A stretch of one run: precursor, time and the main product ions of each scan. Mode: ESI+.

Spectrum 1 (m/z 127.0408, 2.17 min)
BIG PEAKS [above 30% of base peak] | 127.037 84.959
MID-SIZE PEAKS [5-30%] | 102.970 86.980

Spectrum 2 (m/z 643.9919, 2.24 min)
BIG PEAKS [above 30% of base peak] | 641.754 641.513 619.260 602.019 547.936 515.516 497.857 492.523 428.266 427.102 351.876 345.142 342.927 177.015

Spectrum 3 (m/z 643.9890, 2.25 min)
BIG PEAKS [above 30% of base peak] | 641.003 612.982 612.164 565.149 538.721 515.556 485.163 461.007 426.979 352.856 343.015 320.334 140.054 108.014

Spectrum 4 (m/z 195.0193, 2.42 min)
BIG PEAKS [above 30% of base peak] | 178.013 170.946 136.048 135.042 130.998 126.978 97.024
MID-SIZE PEAKS [5-30%] | 170.972 101.000

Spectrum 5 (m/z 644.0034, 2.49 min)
BIG PEAKS [above 30% of base peak] | 644.012
MID-SIZE PEAKS [5-30%] | 623.415 602.027 592.175 589.012 543.776 518.940 497.258 491.801 461.190 410.985 349.123 298.142 158.995

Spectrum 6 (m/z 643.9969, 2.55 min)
BIG PEAKS [above 30% of base peak] | 641.526 618.338 582.413 536.502 535.926 524.593 494.957 463.028 459.280 391.101 388.403 376.339 320.898 169.959

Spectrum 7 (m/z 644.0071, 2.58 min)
BIG PEAKS [above 30% of base peak] | 644.007
MID-SIZE PEAKS [5-30%] | 641.006 603.238 584.910 580.802 530.540 520.357 460.970 457.374 437.019 424.717 414.789 372.879 270.947

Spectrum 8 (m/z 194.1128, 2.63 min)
BIG PEAKS [above 30% of base peak] | 177.033 170.978 148.988 143.971 135.042 133.060 116.001 109.063 93.069 89.062

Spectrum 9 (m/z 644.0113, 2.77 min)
BIG PEAKS [above 30% of base peak] | 644.015
MID-SIZE PEAKS [5-30%] | 622.028 577.948 567.462 564.209 530.523 499.187 487.722 442.956 442.042 401.864 401.765 391.085 256.900

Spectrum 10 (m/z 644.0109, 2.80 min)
BIG PEAKS [above 30% of base peak] | 644.008
MID-SIZE PEAKS [5-30%] | 641.500 622.034 602.009 573.961 525.158 479.773 454.896 386.999 385.734 372.854 325.903 319.195 239.043

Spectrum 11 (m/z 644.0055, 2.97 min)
BIG PEAKS [above 30% of base peak] | 644.012
MID-SIZE PEAKS [5-30%] | 593.086 525.777 476.048 459.338 433.938 431.951 420.092 415.126 390.436 387.136 345.094 339.230 316.848

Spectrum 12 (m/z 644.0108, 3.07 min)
BIG PEAKS [above 30% of base peak] | 644.018
MID-SIZE PEAKS [5-30%] | 622.032 586.905 573.048 571.385 546.931 543.922 512.921 507.087 495.928 491.897 474.936 453.980 154.928

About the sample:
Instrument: impact
Method: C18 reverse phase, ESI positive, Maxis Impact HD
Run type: blank
Data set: Malawi Legume Study
